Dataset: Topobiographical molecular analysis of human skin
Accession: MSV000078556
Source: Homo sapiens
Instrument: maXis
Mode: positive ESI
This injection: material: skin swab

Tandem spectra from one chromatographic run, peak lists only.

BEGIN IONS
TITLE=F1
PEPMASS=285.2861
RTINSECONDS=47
103.0738 100
117.0897 98
123.1194 50
125.0985 100
135.1157 77
139.1089 71
173.1533 73
177.1585 75
187.1711 65
201.1818 67
205.1956 75
209.0813 56
215.1951 58
229.2174 90
END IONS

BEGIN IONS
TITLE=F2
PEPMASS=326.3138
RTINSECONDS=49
90.0620 7
95.0854 10
109.0971 8
115.1116 6
123.1173 9
137.1300 6
179.1837 6
229.2150 6
243.2357 6
267.2733 7
276.9536 6
285.2772 100
286.2803 34
303.2872 27
END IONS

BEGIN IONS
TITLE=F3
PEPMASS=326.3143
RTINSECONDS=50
111.1154 4
170.1924 5
191.1837 5
201.1806 5
215.2056 6
229.2121 5
230.2165 5
257.2565 5
267.2690 15
268.2714 5
285.2799 100
286.2826 19
287.2826 5
303.2882 11
END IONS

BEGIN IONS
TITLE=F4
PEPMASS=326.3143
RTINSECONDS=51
97.1031 6
117.0953 5
123.1193 11
124.1185 5
125.1283 6
137.1299 10
249.2566 7
265.0215 5
267.2651 8
268.2795 8
285.2782 100
286.2809 27
303.2864 12
304.2881 7
END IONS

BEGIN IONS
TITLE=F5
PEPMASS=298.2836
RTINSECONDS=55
97.1004 9
103.0748 7
109.1024 6
117.0952 5
121.1051 5
123.1171 12
125.1305 5
239.2362 10
240.2392 6
257.2478 100
258.2508 16
259.2485 5
275.2567 43
276.2600 10
END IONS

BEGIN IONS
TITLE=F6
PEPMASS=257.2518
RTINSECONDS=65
95.0848 40
103.0751 98
117.0889 46
125.9883 39
131.1072 79
145.1188 100
155.1446 42
157.1594 44
159.1356 47
163.1447 51
173.1583 68
191.1755 42
214.9171 42
219.2108 47
END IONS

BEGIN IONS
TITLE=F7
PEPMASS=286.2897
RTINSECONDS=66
89.0615 38
97.0629 41
103.0737 100
107.0861 64
111.1238 38
117.0935 64
121.1048 73
135.1177 61
139.1118 66
143.1073 39
149.1308 58
173.1503 41
201.1828 55
209.1893 64
END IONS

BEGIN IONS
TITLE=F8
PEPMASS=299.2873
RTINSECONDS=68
95.0833 17
109.1017 22
117.0885 9
123.1149 9
125.1328 8
151.1416 8
153.1205 9
229.9571 8
238.8417 8
239.2375 18
257.2453 100
258.2477 17
275.2572 35
276.2600 19
END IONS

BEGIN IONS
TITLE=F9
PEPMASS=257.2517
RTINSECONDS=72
103.0742 100
107.0828 40
117.0937 31
129.0882 36
135.1190 35
139.1116 39
149.1305 36
153.1270 31
173.1533 48
181.1627 36
187.1710 49
213.9195 58
221.0901 28
237.2216 62
END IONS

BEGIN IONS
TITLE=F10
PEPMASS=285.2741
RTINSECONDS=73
97.0627 8
103.0762 8
131.1040 8
135.1158 8
157.1201 8
163.1454 9
173.1524 9
187.1661 8
201.1843 17
215.2036 8
229.2115 8
243.2368 12
247.2386 12
285.2773 100
END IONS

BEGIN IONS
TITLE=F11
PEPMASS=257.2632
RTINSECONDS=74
103.0748 90
107.0781 44
110.1051 46
117.0918 86
123.1175 52
131.1002 44
137.1353 70
139.1076 50
145.1217 100
158.9664 46
159.1391 48
195.1751 78
201.1861 88
219.2078 70
END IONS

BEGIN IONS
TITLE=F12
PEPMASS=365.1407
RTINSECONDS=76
234.0810 67
289.0704 95
305.2491 100
359.2588 100
363.2151 91
END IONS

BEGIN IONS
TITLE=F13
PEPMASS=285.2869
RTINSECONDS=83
97.1028 100
103.0761 78
109.0998 98
111.0785 65
113.1342 84
117.0897 82
121.0981 96
129.0851 69
131.1057 76
139.1091 73
159.1368 75
191.1792 93
201.1813 75
215.1987 78
END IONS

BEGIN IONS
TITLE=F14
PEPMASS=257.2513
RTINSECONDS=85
103.0756 98
109.0980 100
111.1146 70
117.0921 94
129.0911 68
135.1197 74
139.1090 56
149.1325 57
153.1230 85
159.1399 87
167.1423 63
187.1675 67
201.1823 96
233.2095 72
END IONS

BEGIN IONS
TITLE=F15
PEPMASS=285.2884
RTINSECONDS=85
93.0697 46
103.0757 93
111.1216 67
123.1149 44
139.1102 96
145.1244 75
153.1293 100
163.1432 68
187.1676 67
201.1855 74
229.2139 51
243.2253 93
247.2399 60
265.2556 49
END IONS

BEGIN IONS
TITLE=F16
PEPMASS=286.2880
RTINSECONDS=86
95.0839 29
97.1058 29
101.0582 38
103.0759 100
109.1022 54
117.0898 49
121.0982 51
127.1469 30
131.1038 29
139.1089 72
163.1471 44
181.1576 56
201.1847 61
209.1877 66
END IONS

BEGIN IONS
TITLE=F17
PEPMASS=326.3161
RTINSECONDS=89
123.1164 11
125.0973 8
139.1137 5
181.1594 5
187.1706 5
194.1919 4
229.2173 7
249.2553 8
267.2695 24
281.9121 4
285.2782 100
286.2816 25
287.2784 7
303.2859 25
END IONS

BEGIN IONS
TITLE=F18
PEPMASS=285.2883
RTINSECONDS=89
97.0622 62
97.1019 51
103.0742 100
107.0862 49
109.0997 96
125.0968 49
139.1132 58
143.1072 48
149.1319 74
153.1253 49
168.1495 47
177.1590 53
201.1871 59
215.2011 70
END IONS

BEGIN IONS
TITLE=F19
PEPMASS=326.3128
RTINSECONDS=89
95.0888 8
103.0762 12
111.1174 8
123.1167 10
131.1026 9
139.1160 9
154.1382 9
167.1790 9
267.2674 10
268.2672 9
285.2773 100
286.2812 40
287.2887 10
303.2900 34
END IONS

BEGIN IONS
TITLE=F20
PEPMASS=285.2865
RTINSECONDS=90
97.9914 36
103.0751 100
104.0758 36
117.0928 86
139.1123 45
141.1589 38
149.1345 56
151.1479 38
155.1718 38
178.1765 39
187.1688 71
191.1823 77
201.1917 45
215.1990 74
END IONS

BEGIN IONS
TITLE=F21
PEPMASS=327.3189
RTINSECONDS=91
96.0897 5
103.0722 10
109.0987 14
125.0966 10
131.1094 6
137.1341 11
173.1516 6
241.2259 7
267.2680 11
268.2739 6
285.2767 100
286.2796 26
303.2855 28
304.2980 7
END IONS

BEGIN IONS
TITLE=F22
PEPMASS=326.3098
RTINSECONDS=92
97.0999 15
101.0596 7
103.0748 11
128.1464 7
153.1353 7
159.1369 8
191.1845 7
267.2661 23
281.2781 7
285.2025 8
285.2779 100
286.2827 23
303.2871 23
304.2874 7
END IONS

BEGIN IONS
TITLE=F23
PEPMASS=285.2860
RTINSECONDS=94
103.0735 51
109.0991 32
111.1160 34
125.0966 32
131.1047 100
135.1172 33
145.1213 47
149.1311 39
151.1439 32
153.1248 41
163.1496 53
173.1471 36
215.1990 66
229.2117 32
END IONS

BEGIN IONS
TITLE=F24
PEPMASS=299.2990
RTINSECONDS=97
111.1070 8
167.1354 8
167.1534 9
173.1516 9
185.1432 8
191.1819 8
239.2313 14
253.2607 9
257.2465 100
258.2510 44
258.2854 9
275.2564 34
276.2632 17
285.8481 8
END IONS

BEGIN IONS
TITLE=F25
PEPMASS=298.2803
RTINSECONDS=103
108.9113 8
123.1150 7
163.1396 7
171.1014 8
187.1695 7
195.1711 15
211.0552 10
221.2279 12
234.0636 10
239.2369 15
240.2413 7
257.2480 100
258.2519 21
275.2574 26
END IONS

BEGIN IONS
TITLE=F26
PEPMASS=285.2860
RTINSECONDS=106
103.0759 60
111.1195 46
117.0892 71
135.1156 51
149.1315 85
153.1243 54
163.1495 100
167.1440 60
187.1670 80
201.1790 77
205.1955 55
219.2227 57
229.2156 51
243.2332 52
END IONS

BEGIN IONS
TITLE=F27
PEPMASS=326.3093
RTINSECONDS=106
98.1036 7
115.0732 10
123.1186 12
139.1073 7
140.1104 7
209.1876 7
249.2551 10
267.2688 24
268.2679 9
285.2787 100
286.2826 11
287.2850 10
303.2897 27
304.2937 9
END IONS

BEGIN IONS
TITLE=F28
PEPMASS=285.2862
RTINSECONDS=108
95.0863 49
103.0756 69
109.1001 56
111.0797 86
117.0912 100
125.0930 51
131.1067 97
135.1155 46
145.1190 63
153.1288 72
164.1517 61
201.1789 55
243.2310 58
247.2385 55
END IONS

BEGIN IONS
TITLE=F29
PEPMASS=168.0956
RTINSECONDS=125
117.0899 13
121.0524 5
131.1085 28
143.9958 4
144.9588 8
149.1169 100
150.0121 5
150.1190 25
END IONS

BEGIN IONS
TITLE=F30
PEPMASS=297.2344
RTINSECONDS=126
95.0907 7
117.0895 21
137.0975 7
145.1217 8
149.1166 35
153.1242 8
177.1722 7
187.1714 9
239.2351 19
241.0501 8
254.1317 9
257.2474 100
275.2572 42
276.2660 9
END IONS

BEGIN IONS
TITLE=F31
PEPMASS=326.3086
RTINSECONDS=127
96.0918 7
111.1201 12
123.1193 12
137.1371 8
155.1794 6
173.1544 7
187.1670 9
201.1891 6
267.2676 22
268.2639 9
285.2778 100
286.2818 36
303.2877 20
304.2939 9
END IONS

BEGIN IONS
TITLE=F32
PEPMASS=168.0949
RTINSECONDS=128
84.9574 5
94.0371 6
103.0421 9
112.0417 6
116.9640 5
117.0912 16
125.9868 7
131.1064 17
137.0231 6
146.9983 7
149.1174 100
150.1212 21
151.0978 7
165.0397 10
END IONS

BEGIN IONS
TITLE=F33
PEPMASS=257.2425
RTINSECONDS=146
97.0647 80
97.1000 76
103.0742 100
111.1133 92
167.1405 84
173.1526 96
195.9635 80
215.9238 80
216.9767 88
220.9719 100
233.1246 96
237.2236 84
238.9463 92
255.2388 88
END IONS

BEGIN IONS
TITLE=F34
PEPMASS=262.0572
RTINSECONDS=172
111.0106 7
129.0222 4
131.0350 5
154.0739 9
169.0996 5
172.0206 5
172.9920 5
182.0103 6
182.1058 100
183.1047 5
192.0065 7
221.0901 6
232.0379 14
235.0589 12
END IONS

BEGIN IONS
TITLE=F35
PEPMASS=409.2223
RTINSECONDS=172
131.0352 9
167.0556 8
175.0639 8
193.0751 11
201.0811 7
219.0875 14
247.0847 100
248.0929 16
265.0940 26
267.0935 6
268.0759 6
363.2047 12
364.2094 8
407.1927 6
END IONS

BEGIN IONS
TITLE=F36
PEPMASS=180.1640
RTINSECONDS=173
101.0959 12
107.0699 71
125.0341 9
126.0430 16
128.0594 21
145.0188 20
147.0336 18
153.0654 10
154.0738 45
160.0901 10
163.0261 11
163.1326 100
164.1341 20
175.0623 14
END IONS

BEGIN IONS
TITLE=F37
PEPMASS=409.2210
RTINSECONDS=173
113.0274 10
121.9595 6
131.0362 14
147.0319 9
149.0515 14
167.0591 9
175.0687 13
193.0720 18
247.0837 100
248.0887 8
249.0794 14
249.1673 7
265.0934 32
363.2091 18
END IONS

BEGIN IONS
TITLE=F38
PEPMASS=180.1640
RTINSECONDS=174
101.0946 8
107.0692 35
109.0752 8
119.0539 18
126.0432 19
128.0618 21
131.0343 8
145.0195 15
145.1231 8
149.0436 6
154.0756 41
163.1317 100
164.1361 16
169.1005 9
END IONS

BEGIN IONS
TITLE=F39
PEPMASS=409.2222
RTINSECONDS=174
147.0343 9
149.0484 8
157.0547 7
175.0626 11
182.1069 8
219.0970 7
220.0920 9
237.1028 7
247.0837 100
248.0908 8
249.1265 7
265.0948 43
347.9427 7
363.2076 8
END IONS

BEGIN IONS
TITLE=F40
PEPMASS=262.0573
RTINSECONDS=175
130.0236 6
143.9839 11
147.0296 7
154.0733 6
163.0330 6
173.9962 8
182.1055 100
183.1107 7
191.0362 11
210.0196 7
215.0600 8
219.0866 8
232.0382 8
235.0621 17
END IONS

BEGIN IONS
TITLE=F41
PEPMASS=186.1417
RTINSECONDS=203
101.9510 78
145.1025 59
145.9315 47
152.0719 69
163.1168 100
163.9387 53
168.1470 72
END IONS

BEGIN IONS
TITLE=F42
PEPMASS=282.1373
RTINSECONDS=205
103.0742 6
129.0935 6
137.1346 7
142.0627 6
163.1472 6
174.0868 8
184.1706 7
223.0943 100
224.0961 16
225.0990 6
229.2191 6
239.0539 6
245.1261 6
264.0903 7
END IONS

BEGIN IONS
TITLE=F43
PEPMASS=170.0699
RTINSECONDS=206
117.8366 32
123.1150 23
129.0212 26
130.0039 100
130.9661 27
131.0139 27
141.0196 25
148.0170 40
148.9790 43
151.1123 27
153.1287 25
155.9008 23
156.9850 27
168.0671 32
END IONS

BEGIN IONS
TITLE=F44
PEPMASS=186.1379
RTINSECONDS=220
97.9875 36
124.9549 41
135.9452 38
143.9601 38
145.1046 38
145.9279 77
161.0589 47
163.1124 96
163.9379 51
164.1164 38
172.0311 45
173.0783 38
174.9903 38
181.1232 100
END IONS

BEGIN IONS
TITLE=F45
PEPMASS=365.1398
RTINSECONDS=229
243.1037 6
267.9849 9
285.2836 7
349.3831 7
365.1344 100
END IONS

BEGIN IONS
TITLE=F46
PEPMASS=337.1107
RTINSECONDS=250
121.0327 63
124.1186 63
199.9384 73
252.9762 70
259.0808 83
269.0700 63
296.0452 100
296.2950 63
302.9402 77
END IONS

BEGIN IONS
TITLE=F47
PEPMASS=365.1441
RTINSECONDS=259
185.0457 38
201.0755 28
219.0751 34
237.0568 40
237.0976 74
239.0445 45
313.1002 36
316.1860 36
318.2007 43
327.1819 38
337.9651 51
345.1923 72
363.2023 100
END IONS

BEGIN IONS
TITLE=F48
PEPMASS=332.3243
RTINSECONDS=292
105.0325 39
118.0006 21
149.0600 100
150.0662 22
231.9755 24
266.9834 20
270.2771 30
275.9751 21
298.8704 19
306.9289 19
313.2798 19
330.2827 19
END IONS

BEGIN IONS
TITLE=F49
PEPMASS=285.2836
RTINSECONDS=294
108.0891 34
121.0983 52
173.1568 42
185.0107 36
195.0294 33
203.0074 31
214.9753 33
227.1469 31
229.2124 34
247.2268 33
262.9381 34
266.2529 40
283.1502 36
285.2816 100
END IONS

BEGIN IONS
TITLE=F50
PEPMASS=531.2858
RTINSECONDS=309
91.0530 7
104.0621 5
105.0687 5
117.0672 4
119.0852 100
120.0886 10
133.0665 22
235.1471 4
243.0993 9
263.1272 19
279.1215 7
307.1182 6
397.2012 10
411.1805 6
END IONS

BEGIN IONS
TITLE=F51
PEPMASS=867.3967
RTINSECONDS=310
453.1671 100
454.1686 25
455.1709 16
END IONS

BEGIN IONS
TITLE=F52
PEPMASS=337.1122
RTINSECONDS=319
133.9775 70
135.9754 74
156.1367 85
192.0204 85
210.0888 100
230.0944 82
265.8997 85
297.2265 70
335.1812 52
335.3135 63
END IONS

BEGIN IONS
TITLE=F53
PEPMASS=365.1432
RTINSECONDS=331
140.9135 59
154.0990 59
163.0738 57
200.1409 51
231.1196 57
237.8783 54
243.0959 78
271.1220 51
276.1042 57
293.8703 59
315.8719 59
323.1561 100
330.4024 51
END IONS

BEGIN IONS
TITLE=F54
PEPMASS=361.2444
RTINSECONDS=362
105.0321 83
163.0740 100
164.0802 37
273.8822 44
319.0281 40
END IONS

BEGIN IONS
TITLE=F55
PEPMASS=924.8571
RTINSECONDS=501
321.9247 6
563.9539 5
565.9600 8
601.5188 9
602.5186 6
603.5328 9
604.5338 5
605.5466 17
606.5551 8
607.5583 5
677.9745 7
789.9879 7
922.0104 100
923.0114 29
END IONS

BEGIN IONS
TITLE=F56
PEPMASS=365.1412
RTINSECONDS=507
145.1025 100
158.9641 83
162.0141 91
184.8864 87
243.0931 61
275.8728 83
END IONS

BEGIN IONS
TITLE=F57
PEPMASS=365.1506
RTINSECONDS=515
149.0205 68
159.9610 56
187.1127 68
192.9434 59
243.0949 100
278.0569 59
347.2242 59
END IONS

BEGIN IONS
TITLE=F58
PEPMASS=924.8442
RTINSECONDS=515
109.1029 8
319.9257 11
341.9325 9
543.9594 8
601.5185 15
602.5308 8
603.5347 13
604.5383 14
605.5477 21
606.5521 16
677.9825 14
789.9861 8
922.0114 100
923.0137 26
END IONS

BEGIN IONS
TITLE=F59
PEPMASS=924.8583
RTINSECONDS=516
321.9283 11
453.9466 9
563.9702 7
565.9695 9
603.5344 21
604.5343 17
605.5522 30
606.5515 17
677.9750 17
789.9897 13
885.7906 7
887.8056 10
922.0092 100
923.0121 32
END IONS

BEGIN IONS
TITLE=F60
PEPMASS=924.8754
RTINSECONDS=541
163.1472 7
247.9351 6
321.9286 8
342.9133 7
453.9463 6
565.9647 11
602.5228 6
603.5333 11
605.5502 21
606.5591 8
677.9744 8
789.9952 12
922.0107 100
923.0136 27
END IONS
